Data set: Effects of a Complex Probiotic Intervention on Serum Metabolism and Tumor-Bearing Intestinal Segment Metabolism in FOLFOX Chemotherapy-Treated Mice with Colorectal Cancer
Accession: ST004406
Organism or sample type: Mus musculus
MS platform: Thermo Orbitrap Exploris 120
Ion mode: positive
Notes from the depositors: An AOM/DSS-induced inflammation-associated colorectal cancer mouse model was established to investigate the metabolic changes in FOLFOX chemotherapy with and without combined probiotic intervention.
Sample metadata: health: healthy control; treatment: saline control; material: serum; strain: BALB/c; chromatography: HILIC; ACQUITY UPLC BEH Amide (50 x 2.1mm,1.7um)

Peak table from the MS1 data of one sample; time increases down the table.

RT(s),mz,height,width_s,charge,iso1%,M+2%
147,144.113,2.5e5,16,-,-,-
147,263.103,2.2e5,4,-,-,-
147,238.093,1.9e5,4,-,-,-
147,259.069,1.5e5,9,-,-,-
147,100.112,1.4e5,31,-,-,-
147,362.161,1.3e5,9,-,-,-
147,160.097,1.1e5,3,-,-,-
147,217.108,8.6e4,7,-,-,-
147,187.098,8.4e4,23,-,-,-
147,344.151,7.8e4,10,-,-,-
147,260.075,6.9e4,3,-,-,-
147,276.050,6.7e4,3,-,-,-
147,361.274,2.7e6,3,1,25,-
147,621.304,2.7e6,3,1,34,-
147,603.293,1.2e6,2,-,-,-
147,638.330,1.1e6,3,-,-,-
147,185.092,2.5e5,4,-,-,-
147,386.200,1.8e5,3,-,-,-
147,477.275,1.7e5,4,-,-,-
147,288.253,1.5e5,4,-,-,-
147,94.065,9.9e4,4,-,-,-
147,244.118,9.3e4,30,-,-,-
147,82.053,7.4e4,26,-,-,-
147,200.082,6.4e4,3,-,-,-
147,221.092,5.8e4,10,-,-,-
148,304.212,1.7e6,3,-,-,-
148,83.060,7.7e5,34,-,-,-
148,266.139,6.5e5,3,-,-,-
148,301.212,4.8e5,2,-,-,-
148,90.091,3.3e5,34,-,-,-
148,166.086,3.2e5,5,-,-,-
148,187.048,1.7e5,19,-,-,-
148,204.123,1.7e5,3,-,-,-
148,170.129,1.5e5,10,-,-,-
148,184.108,1.1e5,29,-,-,-
148,478.198,9.7e4,19,-,-,-
148,200.139,8.0e4,4,-,-,-
148,364.177,7.2e4,3,-,-,-
148,538.127,7.1e4,7,-,-,-
148,133.043,6.9e4,9,-,-,-
148,118.123,6.3e4,4,-,-,-
149,372.238,3.9e5,3,-,-,-
149,152.079,3.3e5,10,-,-,-
149,144.102,1.5e5,7,-,-,-
149,250.119,6.8e4,5,-,-,-
149,111.051,6.8e4,8,-,-,-
150,431.098,1.7e5,3,-,-,-
150,120.102,6.0e4,8,-,-,-
150,130.109,1.4e5,4,-,-,-
150,342.212,1.1e5,3,-,-,-
151,132.102,2.4e6,3,1,6,-
151,344.139,1.7e5,4,-,-,-
151,386.239,1.6e5,3,-,-,-
151,300.181,1.3e5,3,-,-,-
151,146.981,8.3e4,24,-,-,-
151,280.163,8.0e4,44,-,-,-
152,227.086,2.4e6,3,-,-,-
152,191.085,2.1e6,3,1,10,-
152,243.060,1.9e6,3,1,5,-
152,627.294,6.6e5,3,-,-,-
152,165.066,4.1e5,26,-,-,-
152,645.302,4.1e5,4,-,-,-
152,98.071,3.8e5,10,-,-,-
152,662.331,3.1e5,4,-,-,-
152,142.086,1.7e5,8,-,-,-
152,130.050,1.7e5,5,-,-,-
152,546.283,1.2e5,8,-,-,-
152,349.166,9.7e4,6,-,-,-
152,176.128,7.4e4,6,-,-,-
152,225.207,7.2e4,29,-,-,-
152,106.086,6.8e4,23,-,-,-
152,126.103,6.3e4,22,-,-,-
152,117.102,6.1e4,23,-,-,-
153,643.286,2.7e6,3,1,33,-
153,220.108,2.0e6,6,1,13,-
153,70.065,1.8e6,34,1,6,-
153,583.325,1.7e6,2,-,-,-
153,659.258,1.7e6,3,-,-,-
153,361.274,1.4e6,3,-,-,-
153,113.071,1.2e6,24,1,6,-
153,601.335,1.0e6,2,-,-,-
153,302.196,7.9e5,4,1,18,-
153,244.154,7.5e5,4,1,13,-
153,681.242,5.0e5,3,-,-,-
153,665.268,4.7e5,3,-,-,-
153,256.097,4.6e5,4,1,19,-
153,110.071,4.5e5,30,-,-,-
153,129.066,4.2e5,33,-,-,-
153,218.092,4.2e5,35,1,11,-
153,237.098,3.7e5,6,-,-,-
153,122.081,3.6e5,11,-,-,-
153,246.134,3.2e5,10,-,-,-
153,104.071,2.0e5,34,-,-,-
153,136.062,1.6e5,33,-,-,-
153,282.145,1.6e5,3,-,-,-
153,430.265,1.4e5,3,-,-,-
153,351.214,1.4e5,3,-,-,-
153,275.201,1.3e5,3,-,-,-
153,268.129,9.8e4,4,-,-,-
153,293.211,9.5e4,3,-,-,-
